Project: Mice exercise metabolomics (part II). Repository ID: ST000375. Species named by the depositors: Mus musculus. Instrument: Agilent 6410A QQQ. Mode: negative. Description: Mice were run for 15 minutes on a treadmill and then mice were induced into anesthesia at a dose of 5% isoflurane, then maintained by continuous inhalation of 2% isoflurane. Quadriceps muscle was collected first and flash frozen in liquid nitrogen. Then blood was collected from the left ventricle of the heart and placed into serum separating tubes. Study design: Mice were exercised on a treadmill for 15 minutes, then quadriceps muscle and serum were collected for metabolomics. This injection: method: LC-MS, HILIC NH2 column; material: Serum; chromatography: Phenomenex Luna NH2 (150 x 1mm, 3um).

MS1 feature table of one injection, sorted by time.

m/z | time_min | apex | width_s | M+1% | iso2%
286.104 | 31.10 | 7.0e2 | 24 | - | -
230.991 | 31.12 | 1.0e3 | 24 | - | -
257.929 | 31.12 | 9.7e2 | 33 | - | -
487.289 | 31.12 | 8.2e2 | 20 | - | -
291.101 | 31.12 | 7.0e2 | 5 | - | -
256.238 | 31.14 | 1.7e3 | 15 | - | -
174.959 | 31.14 | 1.4e3 | 142 | - | -
250.042 | 31.14 | 7.7e2 | 6 | - | -
327.025 | 31.14 | 7.3e2 | 6 | - | -
261.134 | 31.15 | 7.8e2 | 20 | - | -
356.998 | 31.15 | 7.2e2 | 102 | - | -
129.094 | 31.17 | 1.2e3 | 43 | - | -
287.911 | 31.17 | 8.4e2 | 9 | - | -
235.001 | 31.17 | 7.4e2 | 12 | - | -
284.271 | 31.19 | 1.0e3 | 140 | - | -
192.071 | 31.19 | 8.4e2 | 16 | - | -
235.185 | 31.20 | 9.6e2 | 37 | - | -
265.034 | 31.20 | 8.6e2 | 21 | - | -
235.183 | 31.22 | 1.0e3 | 12 | - | -
233.930 | 31.24 | 1.4e3 | 7 | - | -
241.220 | 31.24 | 8.9e2 | 7 | - | -
135.975 | 31.24 | 6.9e2 | 26 | - | -
199.176 | 31.27 | 8.9e2 | 8 | - | -
195.036 | 31.27 | 7.7e2 | 8 | - | -
116.965 | 31.30 | 1.2e3 | 8 | - | -
271.089 | 31.32 | 1.3e3 | 64 | - | -
287.917 | 31.32 | 1.0e3 | 38 | - | -
274.059 | 31.32 | 1.0e3 | 11 | - | -
705.993 | 31.32 | 9.7e2 | 35 | - | -
192.074 | 31.32 | 7.3e2 | 13 | - | -
487.299 | 31.32 | 6.9e2 | 12 | - | -
256.240 | 31.34 | 1.6e3 | 57 | - | -
334.146 | 31.34 | 9.3e2 | 4 | - | -
594.965 | 31.34 | 7.5e2 | 66 | - | -
293.181 | 31.35 | 8.7e2 | 56 | - | -
156.951 | 31.35 | 7.9e2 | 13 | - | -
177.046 | 31.37 | 1.7e3 | 89 | - | -
180.995 | 31.37 | 9.0e2 | 58 | - | -
263.060 | 31.40 | 1.3e3 | 17 | - | -
255.826 | 31.40 | 1.2e3 | 35 | - | -
225.084 | 31.40 | 1.2e3 | 33 | - | -
310.904 | 31.40 | 7.2e2 | 20 | - | -
327.028 | 31.44 | 9.6e2 | 6 | - | -
211.068 | 31.44 | 8.6e2 | 26 | - | -
185.157 | 31.45 | 7.4e2 | 75 | - | -
195.909 | 31.45 | 6.9e2 | 5 | - | -
316.067 | 31.47 | 7.5e2 | 33 | - | -
199.173 | 31.50 | 1.1e3 | 56 | - | -
256.240 | 31.52 | 1.5e3 | 14 | - | -
235.003 | 31.52 | 7.4e2 | 24 | - | -
230.990 | 31.54 | 1.3e3 | 7 | - | -
176.985 | 31.55 | 8.0e2 | 13 | - | -
134.898 | 31.57 | 1.5e3 | 57 | - | -
121.033 | 31.59 | 1.1e3 | 46 | - | -
275.113 | 31.59 | 1.0e3 | 39 | - | -
286.106 | 31.59 | 9.2e2 | 27 | - | -
257.824 | 31.59 | 9.0e2 | 20 | - | -
211.066 | 31.59 | 8.5e2 | 22 | - | -
253.019 | 31.59 | 7.6e2 | 15 | - | -
198.959 | 31.59 | 7.5e2 | 45 | - | -
257.927 | 31.60 | 9.6e2 | 8 | - | -
380.983 | 31.60 | 7.0e2 | 10 | - | -
155.950 | 31.67 | 8.3e2 | 38 | - | -
310.907 | 31.67 | 7.8e2 | 20 | - | -
261.138 | 31.67 | 7.3e2 | 13 | - | -
116.969 | 31.69 | 9.0e2 | 8 | - | -
332.917 | 31.69 | 7.6e2 | 22 | - | -
235.187 | 31.70 | 1.1e3 | 8 | - | -
241.220 | 31.70 | 9.6e2 | 28 | - | -
281.253 | 31.70 | 9.1e2 | 28 | - | -
287.918 | 31.70 | 8.9e2 | 6 | - | -
339.040 | 31.72 | 1.3e3 | 14 | - | -
255.824 | 31.72 | 1.1e3 | 23 | - | -
234.005 | 31.72 | 7.8e2 | 14 | - | -
275.117 | 31.72 | 7.8e2 | 10 | - | -
227.207 | 31.74 | 1.7e3 | 10 | - | -
326.035 | 31.74 | 1.0e3 | 24 | - | -
262.067 | 31.74 | 8.9e2 | 10 | - | -
209.941 | 31.75 | 1.0e3 | 8 | - | -
287.914 | 31.75 | 9.1e2 | 20 | - | -
250.984 | 31.75 | 8.6e2 | 20 | - | -
195.039 | 31.75 | 6.9e2 | 10 | - | -
211.071 | 31.77 | 8.4e2 | 10 | - | -
257.930 | 31.77 | 8.2e2 | 7 | - | -
330.979 | 31.79 | 9.9e2 | 51 | - | -
174.062 | 31.79 | 8.8e2 | 24 | - | -
152.942 | 31.79 | 8.0e2 | 24 | - | -
272.886 | 31.80 | 1.5e3 | 37 | 21 | -
339.035 | 31.80 | 1.4e3 | 12 | - | -
173.961 | 31.80 | 1.2e3 | 104 | - | -
271.087 | 31.80 | 1.1e3 | 6 | - | -
230.991 | 31.80 | 9.2e2 | 8 | - | -
235.184 | 31.82 | 1.1e3 | 141 | - | -
265.151 | 31.84 | 1.6e3 | 138 | - | -
274.055 | 31.84 | 1.4e3 | 50 | - | -
329.095 | 31.84 | 8.9e2 | 17 | - | -
160.846 | 31.84 | 7.0e2 | 17 | - | -
345.095 | 31.85 | 9.2e2 | 19 | - | -
487.297 | 31.85 | 8.4e2 | 9 | - | -
285.051 | 31.87 | 1.1e3 | 35 | - | -
234.005 | 31.87 | 8.6e2 | 13 | - | -
256.238 | 31.89 | 1.5e3 | 15 | - | -
209.936 | 31.89 | 1.2e3 | 31 | - | -
197.810 | 31.89 | 1.2e3 | 73 | - | -
293.182 | 31.92 | 8.2e2 | 13 | - | -
265.033 | 31.92 | 7.2e2 | 15 | - | -
233.928 | 31.94 | 1.5e3 | 56 | - | -
271.088 | 31.94 | 1.2e3 | 21 | - | -
272.890 | 31.95 | 1.1e3 | 8 | - | -
241.221 | 31.95 | 9.2e2 | 27 | - | -
330.086 | 31.95 | 7.3e2 | 22 | - | -
233.046 | 31.97 | 1.3e3 | 38 | - | -
275.109 | 31.97 | 1.0e3 | 30 | - | -
487.292 | 32.04 | 8.8e2 | 45 | - | -
253.019 | 32.04 | 8.5e2 | 8 | - | -
418.078 | 32.04 | 7.5e2 | 23 | - | -
329.098 | 32.05 | 9.9e2 | 13 | - | -
314.910 | 32.05 | 9.8e2 | 37 | - | -
130.996 | 32.07 | 1.2e3 | 33 | - | -
257.822 | 32.07 | 9.7e2 | 56 | - | -
261.134 | 32.07 | 6.9e2 | 11 | - | -
116.965 | 32.12 | 1.1e3 | 58 | - | -
345.089 | 32.12 | 8.8e2 | 7 | - | -
211.067 | 32.14 | 8.1e2 | 16 | - | -
234.007 | 32.14 | 8.0e2 | 16 | - | -
214.916 | 32.14 | 7.6e2 | 46 | - | -
330.922 | 32.15 | 1.6e3 | 59 | - | -
227.204 | 32.15 | 1.6e3 | 115 | - | -
257.928 | 32.15 | 9.2e2 | 17 | - | -
155.951 | 32.15 | 7.3e2 | 11 | - | -
855.978 | 32.15 | 7.0e2 | 84 | - | -
265.037 | 32.17 | 8.0e2 | 10 | - | -
209.071 | 32.19 | 1.6e3 | 57 | - | -
134.896 | 32.19 | 1.3e3 | 15 | - | -
185.158 | 32.19 | 7.9e2 | 6 | - | -
195.044 | 32.19 | 7.7e2 | 7 | - | -
968.004 | 32.20 | 7.8e2 | 53 | - | -
280.989 | 32.20 | 7.7e2 | 23 | - | -
196.908 | 32.20 | 6.8e2 | 12 | - | -
199.175 | 32.22 | 1.0e3 | 10 | - | -
175.165 | 32.22 | 7.5e2 | 36 | - | -
256.240 | 32.24 | 1.7e3 | 29 | - | -
234.928 | 32.24 | 1.3e3 | 11 | - | -
326.033 | 32.24 | 1.2e3 | 61 | - | -
198.958 | 32.24 | 7.5e2 | 40 | - | -
211.071 | 32.25 | 9.3e2 | 7 | - | -
230.991 | 32.27 | 9.6e2 | 17 | - | -
255.825 | 32.29 | 8.6e2 | 28 | - | -
287.914 | 32.29 | 8.1e2 | 23 | - | -
192.073 | 32.29 | 7.2e2 | 59 | - | -
180.993 | 32.30 | 1.0e3 | 34 | - | -
253.014 | 32.30 | 8.5e2 | 7 | - | -
329.100 | 32.30 | 8.0e2 | 6 | - | -
177.047 | 32.32 | 1.6e3 | 9 | - | -
209.939 | 32.32 | 1.3e3 | 14 | - | -
121.033 | 32.32 | 9.1e2 | 16 | - | -
272.888 | 32.34 | 1.2e3 | 19 | - | -
235.002 | 32.34 | 7.6e2 | 26 | - | -
195.813 | 32.37 | 8.7e2 | 44 | - | -
263.057 | 32.39 | 1.6e3 | 49 | - | -
177.044 | 32.40 | 1.7e3 | 70 | - | -
196.904 | 32.40 | 7.7e2 | 8 | - | -
314.908 | 32.42 | 1.0e3 | 27 | - | -
329.096 | 32.42 | 9.9e2 | 9 | - | -
130.997 | 32.42 | 9.3e2 | 40 | - | -
280.986 | 32.42 | 7.9e2 | 6 | - | -
195.038 | 32.42 | 7.9e2 | 16 | - | -
233.927 | 32.45 | 1.7e3 | 51 | - | -
234.924 | 32.45 | 1.6e3 | 32 | - | -
176.983 | 32.45 | 6.9e2 | 13 | - | -
233.046 | 32.47 | 1.3e3 | 31 | - | -
199.171 | 32.47 | 1.2e3 | 11 | - | -
272.883 | 32.47 | 1.0e3 | 6 | - | -
316.065 | 32.47 | 7.2e2 | 12 | - | -
257.925 | 32.49 | 7.6e2 | 15 | - | -
263.057 | 32.50 | 1.6e3 | 6 | - | -
230.986 | 32.50 | 9.9e2 | 7 | - | -
241.220 | 32.52 | 1.3e3 | 28 | - | -
230.989 | 32.52 | 1.0e3 | 22 | - | -
330.977 | 32.52 | 9.7e2 | 58 | - | -
332.920 | 32.52 | 7.7e2 | 37 | - | -
176.986 | 32.52 | 7.4e2 | 46 | - | -
130.994 | 32.54 | 9.6e2 | 19 | - | -
198.957 | 32.54 | 9.0e2 | 15 | - | -
168.838 | 32.55 | 7.1e2 | 13 | - | -
271.090 | 32.57 | 1.3e3 | 73 | - | -
116.965 | 32.57 | 1.1e3 | 38 | - | -
155.949 | 32.59 | 7.4e2 | 33 | - | -
250.040 | 32.62 | 8.5e2 | 27 | - | -
275.111 | 32.62 | 7.7e2 | 14 | - | -
261.132 | 32.65 | 8.9e2 | 18 | - | -
257.928 | 32.65 | 8.2e2 | 27 | - | -
288.069 | 32.65 | 7.3e2 | 23 | - | -
253.022 | 32.67 | 1.0e3 | 20 | - | -
265.037 | 32.67 | 8.2e2 | 7 | - | -
744.954 | 32.69 | 1.1e3 | 231 | - | -
284.270 | 32.70 | 1.0e3 | 39 | - | -
339.037 | 32.72 | 1.6e3 | 135 | - | -
418.078 | 32.72 | 8.4e2 | 35 | - | -
272.884 | 32.74 | 1.1e3 | 18 | - | -
199.173 | 32.74 | 9.3e2 | 27 | - | -
176.984 | 32.74 | 8.7e2 | 16 | - | -
316.063 | 32.74 | 7.2e2 | 13 | - | -
177.045 | 32.75 | 1.4e3 | 17 | - | -
293.181 | 32.75 | 9.2e2 | 18 | - | -
214.919 | 32.77 | 6.9e2 | 18 | - | -
649.077 | 32.79 | 8.5e2 | 95 | - | -
234.006 | 32.79 | 8.1e2 | 12 | - | -
230.987 | 32.79 | 7.7e2 | 6 | - | -
195.040 | 32.79 | 7.1e2 | 4 | - | -
293.184 | 32.82 | 7.8e2 | 6 | - | -
330.083 | 32.82 | 7.4e2 | 10 | - | -
235.001 | 32.84 | 7.4e2 | 26 | - | -
256.239 | 32.85 | 1.8e3 | 66 | - | -
487.295 | 32.85 | 9.7e2 | 23 | - | -
265.032 | 32.85 | 9.2e2 | 13 | - | -
265.036 | 32.87 | 7.3e2 | 9 | - | -
130.994 | 32.90 | 1.2e3 | 19 | - | -
233.928 | 32.90 | 1.1e3 | 12 | - | -
316.068 | 32.90 | 7.0e2 | 16 | - | -
248.047 | 32.92 | 1.8e3 | 35 | - | -
255.824 | 32.92 | 7.2e2 | 20 | - | -
336.901 | 32.94 | 1.3e3 | 79 | - | -
234.008 | 32.94 | 7.4e2 | 10 | - | -
330.925 | 32.95 | 1.2e3 | 7 | - | -
233.044 | 32.95 | 1.2e3 | 39 | - | -
272.888 | 32.97 | 9.3e2 | 12 | - | -
176.984 | 32.99 | 8.7e2 | 14 | - | -
435.088 | 33.00 | 7.3e2 | 17 | - | -
233.004 | 33.02 | 1.5e3 | 10 | - | -
345.093 | 33.02 | 9.5e2 | 67 | - | -
257.929 | 33.02 | 8.2e2 | 8 | - | -
644.958 | 33.02 | 7.3e2 | 30 | - | -
195.039 | 33.05 | 7.5e2 | 10 | - | -
170.835 | 33.05 | 6.9e2 | 48 | - | -
152.940 | 33.07 | 7.3e2 | 39 | - | -
261.134 | 33.09 | 9.8e2 | 8 | - | -
336.898 | 33.10 | 1.3e3 | 8 | - | -
255.824 | 33.10 | 8.0e2 | 7 | - | -
234.998 | 33.12 | 7.5e2 | 11 | - | -
233.001 | 33.14 | 1.7e3 | 66 | - | -
293.181 | 33.14 | 8.6e2 | 21 | - | -
327.022 | 33.14 | 7.9e2 | 17 | - | -
195.034 | 33.15 | 7.9e2 | 7 | - | -
199.171 | 33.17 | 1.1e3 | 25 | - | -
280.987 | 33.17 | 9.4e2 | 63 | - | -
250.043 | 33.17 | 7.6e2 | 16 | - | -
269.250 | 33.17 | 7.0e2 | 24 | - | -
444.978 | 33.17 | 7.0e2 | 20 | - | -
330.086 | 33.19 | 7.3e2 | 25 | - | -
257.926 | 33.20 | 8.1e2 | 15 | - | -
214.916 | 33.20 | 7.4e2 | 27 | - | -
253.019 | 33.20 | 7.1e2 | 11 | - | -
234.003 | 33.20 | 7.1e2 | 17 | - | -
286.106 | 33.22 | 9.7e2 | 43 | - | -
287.915 | 33.22 | 8.4e2 | 66 | - | -
174.061 | 33.22 | 7.7e2 | 65 | - | -
341.034 | 33.22 | 7.1e2 | 27 | - | -
272.884 | 33.24 | 1.0e3 | 57 | - | -
250.984 | 33.24 | 8.6e2 | 98 | - | -
388.136 | 33.24 | 7.5e2 | 6 | - | -
160.844 | 33.25 | 7.0e2 | 100 | - | -
265.151 | 33.27 | 1.4e3 | 26 | - | -
262.071 | 33.27 | 8.5e2 | 11 | - | -
487.295 | 33.29 | 8.1e2 | 7 | - | -
196.906 | 33.29 | 7.6e2 | 40 | - | -
325.023 | 33.30 | 1.7e3 | 49 | - | -
235.001 | 33.30 | 7.5e2 | 7 | - | -
494.972 | 33.30 | 7.2e2 | 10 | - | -
211.067 | 33.32 | 1.0e3 | 39 | - | -
116.964 | 33.34 | 9.6e2 | 32 | - | -
265.035 | 33.34 | 8.9e2 | 40 | - | -
241.220 | 33.35 | 1.0e3 | 49 | - | -
225.083 | 33.35 | 8.7e2 | 23 | - | -
250.047 | 33.35 | 8.3e2 | 17 | - | -
998.020 | 33.35 | 8.1e2 | 61 | - | -
272.888 | 33.35 | 7.8e2 | 7 | - | -
285.050 | 33.37 | 8.8e2 | 15 | - | -
176.985 | 33.38 | 1.0e3 | 20 | - | -
255.824 | 33.38 | 8.8e2 | 67 | - | -
159.848 | 33.45 | 8.7e2 | 25 | - | -
297.036 | 33.45 | 7.2e2 | 11 | - | -
330.089 | 33.45 | 7.0e2 | 4 | - | -
199.174 | 33.50 | 9.8e2 | 23 | - | -
286.104 | 33.50 | 9.1e2 | 10 | - | -
257.927 | 33.50 | 9.0e2 | 13 | - | -
250.982 | 33.50 | 8.4e2 | 12 | - | -
794.946 | 33.50 | 8.1e2 | 11 | - | -
316.065 | 33.50 | 7.7e2 | 24 | - | -
230.990 | 33.52 | 1.2e3 | 50 | - | -
284.270 | 33.52 | 9.4e2 | 52 | - | -
314.908 | 33.52 | 8.6e2 | 26 | - | -
234.004 | 33.52 | 8.2e2 | 11 | - | -
121.031 | 33.53 | 1.1e3 | 37 | - | -
276.051 | 33.53 | 7.3e2 | 19 | - | -
649.073 | 33.55 | 8.7e2 | 32 | - | -
253.017 | 33.55 | 7.8e2 | 32 | - | -
152.942 | 33.57 | 7.2e2 | 33 | - | -
225.085 | 33.58 | 9.2e2 | 13 | - | -
177.044 | 33.60 | 1.7e3 | 78 | - | -
263.057 | 33.60 | 1.7e3 | 55 | - | -
271.089 | 33.60 | 1.3e3 | 77 | - | -
199.172 | 33.60 | 1.0e3 | 38 | - | -
192.072 | 33.62 | 1.1e3 | 12 | - | -
330.972 | 33.62 | 7.4e2 | 8 | - | -
332.919 | 33.62 | 7.4e2 | 64 | - | -
176.985 | 33.63 | 8.0e2 | 13 | - | -
250.041 | 33.63 | 7.7e2 | 13 | - | -
326.026 | 33.63 | 7.6e2 | 9 | - | -
233.046 | 33.65 | 1.1e3 | 14 | - | -
190.018 | 33.65 | 7.9e2 | 42 | - | -
293.180 | 33.65 | 7.7e2 | 18 | - | -
195.036 | 33.65 | 7.5e2 | 19 | - | -
126.907 | 33.65 | 7.2e2 | 30 | - | -
341.036 | 33.67 | 7.0e2 | 28 | - | -
175.165 | 33.67 | 7.0e2 | 63 | - | -
326.032 | 33.68 | 1.1e3 | 45 | - | -
288.914 | 33.70 | 1.8e3 | 16 | - | -
487.301 | 33.72 | 8.9e2 | 19 | - | -
267.023 | 33.72 | 7.0e2 | 12 | - | -
235.184 | 33.73 | 8.7e2 | 27 | - | -
171.106 | 33.73 | 7.1e2 | 6 | - | -
261.136 | 33.75 | 9.4e2 | 26 | - | -
209.937 | 33.78 | 1.3e3 | 111 | - | -
174.062 | 33.80 | 9.0e2 | 32 | - | -
136.936 | 33.82 | 1.1e3 | 9 | - | -
274.057 | 33.83 | 1.5e3 | 14 | - | -
241.222 | 33.83 | 9.5e2 | 9 | - | -
248.049 | 33.88 | 1.6e3 | 16 | - | -
327.021 | 33.88 | 9.4e2 | 12 | - | -
336.902 | 33.92 | 1.4e3 | 26 | - | -
261.130 | 33.92 | 7.7e2 | 10 | - | -
230.988 | 33.93 | 1.1e3 | 4 | - | -
180.994 | 33.93 | 9.0e2 | 82 | - | -
314.911 | 33.93 | 7.3e2 | 11 | - | -
326.032 | 33.95 | 1.1e3 | 57 | - | -
116.965 | 33.95 | 1.1e3 | 32 | - | -
329.093 | 33.95 | 9.8e2 | 8 | - | -
286.105 | 33.95 | 8.5e2 | 8 | - | -
257.927 | 33.95 | 8.5e2 | 42 | - | -
336.898 | 33.98 | 9.3e2 | 8 | - | -
280.986 | 33.98 | 9.1e2 | 30 | - | -
174.062 | 34.03 | 7.2e2 | 27 | - | -
330.084 | 34.05 | 8.3e2 | 23 | - | -
286.109 | 34.05 | 8.0e2 | 26 | - | -
176.988 | 34.05 | 7.5e2 | 16 | - | -
293.178 | 34.05 | 7.4e2 | 7 | - | -
233.045 | 34.07 | 1.1e3 | 41 | - | -
418.077 | 34.07 | 8.3e2 | 77 | - | -
185.157 | 34.07 | 6.9e2 | 33 | - | -
227.204 | 34.08 | 1.6e3 | 48 | - | -
281.251 | 34.08 | 9.7e2 | 62 | - | -
275.108 | 34.08 | 9.4e2 | 29 | - | -
195.040 | 34.08 | 8.2e2 | 6 | - | -
341.039 | 34.10 | 8.8e2 | 9 | - | -
275.114 | 34.10 | 7.7e2 | 7 | - | -
256.241 | 34.12 | 1.7e3 | 10 | - | -
284.272 | 34.12 | 9.7e2 | 22 | - | -
329.098 | 34.13 | 1.1e3 | 11 | - | -
262.066 | 34.13 | 7.9e2 | 79 | - | -
135.973 | 34.13 | 7.3e2 | 52 | - | -
152.941 | 34.15 | 7.5e2 | 55 | - | -
794.954 | 34.15 | 7.0e2 | 6 | - | -
336.899 | 34.17 | 1.3e3 | 46 | - | -
234.006 | 34.17 | 8.8e2 | 30 | - | -
257.823 | 34.17 | 7.7e2 | 60 | - | -
170.835 | 34.17 | 6.9e2 | 83 | - | -
649.078 | 34.18 | 7.0e2 | 25 | - | -
225.085 | 34.20 | 8.9e2 | 28 | - | -
253.020 | 34.20 | 8.5e2 | 19 | - | -
380.975 | 34.20 | 6.9e2 | 15 | - | -
487.301 | 34.22 | 8.0e2 | 12 | - | -
794.949 | 34.23 | 8.1e2 | 137 | - | -
285.049 | 34.23 | 7.3e2 | 8 | - | -
211.064 | 34.25 | 1.1e3 | 12 | - | -
694.957 | 34.25 | 7.2e2 | 56 | - | -
233.929 | 34.27 | 1.4e3 | 12 | - | -
263.058 | 34.28 | 1.4e3 | 19 | - | -
286.104 | 34.28 | 8.5e2 | 21 | - | -
280.990 | 34.28 | 7.9e2 | 16 | - | -
195.040 | 34.28 | 7.3e2 | 13 | - | -
261.129 | 34.28 | 6.8e2 | 11 | - | -
330.919 | 34.30 | 1.4e3 | 12 | - | -
345.092 | 34.30 | 1.2e3 | 27 | - | -
199.172 | 34.30 | 1.1e3 | 30 | - | -
330.977 | 34.30 | 1.0e3 | 14 | - | -
293.181 | 34.30 | 7.5e2 | 28 | - | -
185.155 | 34.30 | 7.0e2 | 15 | - | -
121.031 | 34.33 | 1.1e3 | 57 | - | -
198.959 | 34.33 | 8.5e2 | 38 | - | -
92.931 | 34.33 | 7.6e2 | 30 | - | -
494.967 | 34.35 | 7.0e2 | 29 | - | -
162.840 | 34.37 | 7.9e2 | 56 | - | -
195.036 | 34.37 | 7.7e2 | 8 | - | -
235.001 | 34.37 | 7.6e2 | 36 | - | -
262.066 | 34.40 | 7.3e2 | 16 | - | -
211.066 | 34.42 | 9.7e2 | 77 | - | -
487.292 | 34.42 | 8.4e2 | 11 | - | -
341.038 | 34.42 | 7.3e2 | 26 | - | -
329.097 | 34.43 | 1.0e3 | 28 | - | -
